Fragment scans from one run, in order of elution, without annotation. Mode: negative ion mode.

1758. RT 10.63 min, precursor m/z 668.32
126.90 (1.000)
533.35 (0.869)
534.35 (0.951)
623.51 (0.656)

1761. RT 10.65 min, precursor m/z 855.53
253.09 (0.058)
275.20 (0.727)
276.21 (0.106)
301.22 (1.000)
302.22 (0.231)
511.29 (0.057)
537.31 (0.145)
538.31 (0.049)
795.51 (0.044)

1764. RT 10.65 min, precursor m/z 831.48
126.91 (0.151)
247.17 (0.075)
249.19 (0.644)
250.19 (0.170)
301.22 (1.000)
302.22 (0.195)
303.22 (0.060)
485.28 (0.045)
537.31 (0.084)
538.31 (0.091)
769.50 (0.042)
785.67 (0.228)
786.67 (0.248)
831.48 (0.179)

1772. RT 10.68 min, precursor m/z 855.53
253.09 (0.044)
275.20 (0.634)
276.21 (0.134)
301.22 (1.000)
302.22 (0.169)
511.29 (0.042)
537.31 (0.123)

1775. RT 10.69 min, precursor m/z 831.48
126.91 (0.157)
249.19 (0.397)
250.19 (0.107)
301.22 (1.000)
302.22 (0.332)
485.27 (0.080)
537.30 (0.069)
538.31 (0.061)
769.48 (0.068)
785.67 (0.379)
786.67 (0.255)
787.67 (0.102)
831.47 (0.150)
831.50 (0.105)

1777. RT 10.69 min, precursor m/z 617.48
143.03 (0.113)
363.19 (1.000)
364.18 (0.350)
531.37 (0.655)
532.38 (0.288)
601.45 (0.818)
602.45 (0.364)
603.45 (0.170)
617.48 (0.322)
617.51 (0.104)

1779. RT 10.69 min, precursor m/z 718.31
249.19 (0.184)
270.22 (0.078)
312.29 (1.000)
313.28 (0.125)
313.29 (0.182)
328.29 (0.076)
680.61 (0.100)

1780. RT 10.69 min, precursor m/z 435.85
241.17 (1.000)

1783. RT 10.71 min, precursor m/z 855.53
126.91 (0.041)
275.20 (0.845)
276.20 (0.126)
277.21 (0.041)
301.22 (1.000)
302.22 (0.257)
511.29 (0.056)
537.31 (0.108)
538.31 (0.040)
795.51 (0.059)

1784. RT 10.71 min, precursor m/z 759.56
126.91 (0.367)
161.10 (0.716)
253.21 (0.155)
283.27 (0.674)
329.29 (0.470)
449.27 (0.163)
696.42 (0.197)
759.57 (1.000)

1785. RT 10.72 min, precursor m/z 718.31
126.91 (0.104)
247.17 (0.056)
282.28 (0.060)
312.29 (1.000)
313.29 (0.074)
716.59 (0.075)
718.59 (0.062)

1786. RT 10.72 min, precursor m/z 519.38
459.32 (0.041)
473.39 (1.000)
474.39 (0.406)
475.38 (0.062)
475.39 (0.093)
519.38 (0.117)

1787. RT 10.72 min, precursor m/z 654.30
112.99 (1.000)
113.99 (0.170)
118.99 (0.185)
162.98 (0.764)
312.29 (0.119)
312.30 (0.142)
323.30 (0.112)
617.47 (0.104)

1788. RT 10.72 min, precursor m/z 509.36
126.90 (0.733)
443.35 (0.667)
509.27 (1.000)

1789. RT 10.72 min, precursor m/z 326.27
282.28 (1.000)

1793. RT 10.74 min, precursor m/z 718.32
239.07 (0.078)
239.13 (0.116)
247.17 (0.097)
302.22 (0.136)
312.29 (1.000)
313.29 (0.287)
716.60 (0.083)
718.59 (0.101)

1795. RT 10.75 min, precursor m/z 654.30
112.99 (0.239)
118.99 (0.689)
126.91 (0.048)
162.98 (1.000)
163.99 (0.091)
190.89 (0.055)
312.29 (0.339)
313.29 (0.083)
352.28 (0.058)
534.29 (0.047)

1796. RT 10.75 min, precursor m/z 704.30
126.91 (0.185)
312.29 (0.113)
641.57 (0.244)
642.58 (1.000)
643.58 (0.641)
644.57 (0.377)

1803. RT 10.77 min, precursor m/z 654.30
112.99 (0.061)
118.99 (0.244)
120.00 (0.047)
162.98 (1.000)
163.99 (0.076)
312.29 (0.354)

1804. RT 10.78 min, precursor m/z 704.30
126.91 (0.154)
226.07 (0.071)
534.33 (0.073)
641.58 (0.220)
642.58 (1.000)
643.58 (0.503)
644.58 (0.201)

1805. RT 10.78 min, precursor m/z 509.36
363.19 (1.000)

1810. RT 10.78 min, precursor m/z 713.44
126.91 (0.262)
162.98 (0.202)
331.09 (0.224)
649.39 (0.268)
713.44 (1.000)

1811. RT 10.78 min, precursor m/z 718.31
282.98 (0.054)
312.29 (1.000)
313.29 (0.318)
406.69 (0.077)
716.60 (0.071)

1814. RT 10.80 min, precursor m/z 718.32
251.20 (0.068)
284.30 (0.041)
312.29 (1.000)
313.30 (0.207)
680.62 (0.046)
716.60 (0.044)

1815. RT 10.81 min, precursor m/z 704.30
111.05 (0.115)
126.90 (0.138)
641.57 (0.334)
642.58 (1.000)
643.58 (0.717)
644.58 (0.157)

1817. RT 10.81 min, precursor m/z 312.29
172.84 (0.771)
312.29 (0.771)
312.30 (1.000)

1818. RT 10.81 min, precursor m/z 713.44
109.07 (0.125)
196.07 (0.178)
251.04 (0.105)
649.39 (0.116)
713.44 (1.000)

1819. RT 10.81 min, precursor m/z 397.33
119.70 (0.883)
127.04 (0.989)
395.39 (1.000)

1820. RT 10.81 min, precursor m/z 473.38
219.09 (0.075)
457.35 (0.056)
473.39 (1.000)

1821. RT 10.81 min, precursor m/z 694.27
218.83 (1.000)
636.51 (0.616)
650.52 (0.534)

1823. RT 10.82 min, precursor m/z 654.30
112.99 (0.141)
118.99 (0.506)
126.91 (0.118)
162.98 (1.000)
221.01 (0.155)
312.29 (0.525)
313.30 (0.129)

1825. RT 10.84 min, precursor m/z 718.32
126.90 (0.069)
312.29 (1.000)
313.29 (0.095)
314.30 (0.041)
680.62 (0.045)

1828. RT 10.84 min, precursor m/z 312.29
126.90 (0.953)
221.07 (1.000)
264.27 (0.969)
312.29 (0.828)

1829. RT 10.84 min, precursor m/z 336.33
336.31 (0.074)
336.33 (1.000)

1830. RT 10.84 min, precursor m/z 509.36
100.00 (0.704)
363.18 (1.000)
509.27 (0.759)

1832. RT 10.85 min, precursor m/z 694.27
126.91 (1.000)
650.53 (0.716)

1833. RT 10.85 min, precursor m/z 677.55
126.91 (0.301)
677.45 (1.000)

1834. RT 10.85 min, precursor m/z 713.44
126.90 (0.284)
651.54 (0.139)
713.44 (1.000)

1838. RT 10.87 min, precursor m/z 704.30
126.90 (0.202)
312.29 (0.278)
313.29 (0.124)
365.28 (0.085)
641.56 (0.175)
642.58 (1.000)
643.57 (0.532)
644.57 (0.168)
687.36 (0.067)
702.55 (0.099)

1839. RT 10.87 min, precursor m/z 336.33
336.33 (1.000)

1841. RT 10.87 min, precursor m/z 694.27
218.83 (0.640)
223.17 (0.507)
646.52 (1.000)
650.54 (0.987)

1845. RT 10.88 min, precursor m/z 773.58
126.91 (0.831)
251.20 (0.250)
255.23 (0.462)
281.25 (0.525)
301.21 (0.275)
441.18 (0.238)
773.54 (0.550)
773.58 (1.000)

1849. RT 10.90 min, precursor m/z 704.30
126.91 (0.167)
227.05 (0.061)
300.25 (0.064)
312.29 (0.391)
313.29 (0.077)
365.29 (0.070)
641.57 (0.142)
642.58 (1.000)
643.57 (0.170)
643.58 (0.155)
644.58 (0.058)

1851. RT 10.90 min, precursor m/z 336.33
217.83 (0.089)
336.33 (1.000)

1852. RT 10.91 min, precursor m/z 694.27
223.17 (0.841)
650.54 (1.000)

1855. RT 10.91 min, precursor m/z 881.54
301.22 (1.000)
302.22 (0.200)
537.31 (0.116)

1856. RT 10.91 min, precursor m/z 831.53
249.18 (0.042)
251.20 (0.593)
252.21 (0.059)
301.22 (1.000)
302.22 (0.162)
537.31 (0.121)
538.31 (0.066)
785.67 (0.049)

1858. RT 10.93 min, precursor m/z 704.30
312.29 (0.503)
313.29 (0.213)
314.30 (0.080)
641.57 (0.187)
642.58 (1.000)
643.58 (0.634)
644.57 (0.118)

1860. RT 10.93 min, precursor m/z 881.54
301.22 (1.000)
302.22 (0.179)
537.31 (0.091)

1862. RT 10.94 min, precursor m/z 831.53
251.20 (0.648)
252.21 (0.113)
301.22 (1.000)
302.22 (0.198)
487.29 (0.074)
537.31 (0.109)
785.67 (0.041)

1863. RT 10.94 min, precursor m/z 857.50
126.90 (0.119)
255.23 (0.134)
275.20 (0.266)
301.22 (0.570)
302.22 (0.187)
305.21 (0.173)
323.23 (0.101)
491.33 (0.124)
523.29 (0.091)
537.31 (0.126)
797.54 (0.123)
797.54 (0.141)
797.55 (0.141)
857.50 (1.000)

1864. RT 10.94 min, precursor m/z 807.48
126.91 (1.000)
161.10 (0.631)
162.10 (0.281)
329.29 (0.971)
762.59 (0.228)
807.48 (0.708)

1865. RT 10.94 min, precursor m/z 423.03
365.17 (0.512)
365.29 (1.000)
423.30 (0.523)

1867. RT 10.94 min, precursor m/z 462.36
112.04 (0.934)
166.05 (0.640)
184.06 (0.843)
462.36 (1.000)

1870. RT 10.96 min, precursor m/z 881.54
301.22 (1.000)
302.22 (0.180)
537.31 (0.099)

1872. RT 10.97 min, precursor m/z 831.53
249.19 (0.048)
251.20 (0.620)
252.21 (0.107)
253.09 (0.066)
301.22 (1.000)
302.22 (0.250)
487.29 (0.054)
537.31 (0.102)
771.51 (0.047)
785.67 (0.065)
786.67 (0.054)

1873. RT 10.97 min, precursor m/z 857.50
104.97 (0.069)
214.84 (0.076)
255.23 (0.098)
275.21 (0.212)
301.22 (0.284)
302.22 (0.075)
491.30 (0.089)
491.33 (0.062)
537.31 (0.067)
779.53 (0.092)
797.54 (0.184)
798.54 (0.086)
857.50 (1.000)
857.56 (0.103)

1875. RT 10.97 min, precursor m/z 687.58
126.91 (0.125)
253.22 (0.240)
535.34 (0.125)
641.57 (1.000)
642.58 (0.776)

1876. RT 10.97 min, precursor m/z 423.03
365.17 (0.820)
365.29 (1.000)

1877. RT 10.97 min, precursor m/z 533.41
473.39 (1.000)
474.39 (0.340)
475.39 (0.060)
533.35 (0.075)

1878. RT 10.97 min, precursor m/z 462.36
112.04 (0.285)
166.05 (0.486)
184.06 (1.000)
462.36 (0.757)

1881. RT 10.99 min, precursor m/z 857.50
126.90 (0.172)
214.84 (0.087)
235.08 (0.091)
255.23 (0.081)
275.20 (0.404)
276.20 (0.195)
301.22 (0.695)
302.22 (0.154)
406.22 (0.093)
537.30 (0.096)
779.51 (0.087)
797.54 (0.100)
798.55 (0.087)
857.50 (1.000)

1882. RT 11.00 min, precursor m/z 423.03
126.91 (1.000)
323.27 (0.981)
365.29 (1.000)

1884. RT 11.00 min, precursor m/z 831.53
249.19 (0.131)
251.20 (0.585)
252.20 (0.088)
253.09 (0.062)
301.22 (1.000)
302.22 (0.227)
303.23 (0.046)
487.29 (0.076)
537.31 (0.102)
538.31 (0.054)
771.50 (0.049)
785.67 (0.114)
786.68 (0.062)

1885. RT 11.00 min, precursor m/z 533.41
473.39 (1.000)
474.39 (0.284)
475.39 (0.088)
533.35 (0.101)

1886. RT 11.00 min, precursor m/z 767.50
126.91 (0.771)
163.10 (0.113)
249.19 (0.158)
250.19 (0.094)
251.20 (1.000)
252.21 (0.182)
277.23 (0.076)
293.18 (0.139)
301.22 (0.076)
487.29 (0.127)
488.29 (0.084)
701.54 (0.141)
702.53 (0.115)
767.48 (0.135)

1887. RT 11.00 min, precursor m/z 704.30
126.91 (0.104)
209.05 (0.081)
312.29 (0.617)
313.30 (0.099)
641.57 (0.152)
642.58 (1.000)
643.58 (0.603)
644.57 (0.211)
645.58 (0.078)

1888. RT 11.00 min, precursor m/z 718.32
312.29 (1.000)
313.30 (0.165)

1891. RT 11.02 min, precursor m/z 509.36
363.19 (0.857)
509.26 (1.000)

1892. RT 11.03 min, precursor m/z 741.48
126.91 (0.088)
227.20 (0.793)
235.08 (0.112)
249.19 (1.000)
250.19 (0.172)
301.21 (0.115)
301.22 (0.160)
463.29 (0.268)
485.28 (0.080)
680.62 (0.355)
681.62 (0.139)
695.47 (0.109)
695.48 (0.130)
741.48 (0.082)

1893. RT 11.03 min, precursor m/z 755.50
126.91 (0.076)
227.20 (0.672)
228.21 (0.123)
235.08 (0.092)
249.19 (1.000)
250.19 (0.169)
255.23 (0.067)
463.29 (0.193)
464.30 (0.088)
485.27 (0.050)
695.48 (0.040)

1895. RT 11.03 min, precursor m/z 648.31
646.47 (1.000)

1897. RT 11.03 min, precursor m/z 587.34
112.99 (0.256)
255.24 (0.372)
533.35 (1.000)
540.42 (0.148)

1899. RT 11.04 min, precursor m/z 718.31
312.29 (1.000)
313.30 (0.180)

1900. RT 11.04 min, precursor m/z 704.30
300.25 (0.086)
312.29 (0.619)
313.29 (0.119)
641.57 (0.101)
642.58 (1.000)
643.58 (0.666)
644.56 (0.155)
645.58 (0.086)

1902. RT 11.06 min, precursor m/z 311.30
264.27 (0.057)
311.17 (0.039)
311.30 (1.000)

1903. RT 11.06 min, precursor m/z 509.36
363.19 (0.702)
435.25 (0.552)
509.26 (1.000)

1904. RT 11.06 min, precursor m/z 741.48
126.91 (0.201)
227.20 (0.636)
249.19 (1.000)
250.19 (0.170)
253.09 (0.150)
301.21 (0.099)
463.29 (0.271)
464.29 (0.129)
677.45 (0.119)
680.62 (0.179)
681.62 (0.133)
682.62 (0.080)
696.64 (0.077)
696.66 (0.077)

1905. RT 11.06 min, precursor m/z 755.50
207.04 (0.047)
227.20 (0.882)
228.20 (0.073)
228.21 (0.102)
235.08 (0.102)
249.16 (0.085)
249.19 (1.000)
250.19 (0.120)
255.23 (0.151)
281.25 (0.093)
463.29 (0.246)
464.30 (0.076)
485.28 (0.085)
695.48 (0.098)

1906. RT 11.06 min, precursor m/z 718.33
312.29 (1.000)
313.29 (0.242)

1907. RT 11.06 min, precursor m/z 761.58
116.93 (0.071)
126.90 (0.078)
161.10 (0.556)
162.10 (0.073)
179.11 (0.068)
329.29 (0.389)
330.29 (0.285)
331.28 (0.075)
701.53 (0.078)
702.55 (0.081)
761.53 (0.120)
761.58 (1.000)

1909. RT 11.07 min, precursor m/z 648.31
311.30 (1.000)

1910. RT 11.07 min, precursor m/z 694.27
227.20 (1.000)
249.19 (0.983)
533.35 (0.328)
634.51 (0.319)
677.44 (0.378)

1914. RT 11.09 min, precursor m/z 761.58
161.10 (0.568)
196.03 (0.044)
329.29 (0.407)
330.29 (0.056)
331.28 (0.065)
717.58 (0.059)
761.58 (1.000)

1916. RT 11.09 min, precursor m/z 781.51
126.90 (0.072)
235.08 (0.087)
247.17 (0.060)
249.19 (0.570)
250.19 (0.103)
251.20 (1.000)
252.21 (0.220)
253.09 (0.060)
253.22 (0.706)
254.22 (0.067)
487.29 (0.262)
488.29 (0.065)
489.31 (0.095)
721.49 (0.116)

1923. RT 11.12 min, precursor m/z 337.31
336.33 (0.048)
337.31 (1.000)

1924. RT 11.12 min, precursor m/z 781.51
235.08 (0.069)
249.19 (0.877)
250.19 (0.127)
251.20 (0.252)
252.20 (0.043)
253.09 (0.097)
253.22 (1.000)
254.22 (0.146)
485.28 (0.067)
489.31 (0.247)
490.31 (0.053)
721.49 (0.117)
722.49 (0.068)

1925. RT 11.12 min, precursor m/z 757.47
126.90 (0.365)
227.20 (0.586)
228.21 (0.361)
249.19 (0.356)
255.24 (0.385)
281.25 (1.000)
282.25 (0.260)
283.27 (0.250)
463.29 (0.178)
710.60 (0.178)
757.47 (0.452)

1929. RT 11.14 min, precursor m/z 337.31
224.11 (0.010)
337.13 (0.011)
337.31 (1.000)

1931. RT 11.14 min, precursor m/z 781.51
235.08 (0.078)
249.19 (0.933)
250.19 (0.145)
251.20 (0.129)
253.22 (1.000)
254.22 (0.174)
485.28 (0.051)
489.31 (0.263)
490.31 (0.069)
721.49 (0.057)
722.49 (0.041)

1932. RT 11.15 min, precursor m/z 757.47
161.09 (0.347)
227.20 (0.893)
249.18 (0.562)
250.19 (0.413)
253.10 (0.488)
255.24 (0.512)
281.25 (0.744)
710.61 (0.413)
739.42 (0.421)
757.42 (0.306)
757.47 (1.000)
757.60 (0.331)

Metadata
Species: Asparagopsis taxiformis
Mass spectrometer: Bruker timsTOF
Preparation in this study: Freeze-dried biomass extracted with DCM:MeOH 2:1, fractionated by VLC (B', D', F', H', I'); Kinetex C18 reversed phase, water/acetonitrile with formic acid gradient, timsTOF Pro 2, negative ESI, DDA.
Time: Winter
Material: gametophyte thalli
Sampling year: 2023
Sample: fractiontype: H'; site: Bat galim
Dataset: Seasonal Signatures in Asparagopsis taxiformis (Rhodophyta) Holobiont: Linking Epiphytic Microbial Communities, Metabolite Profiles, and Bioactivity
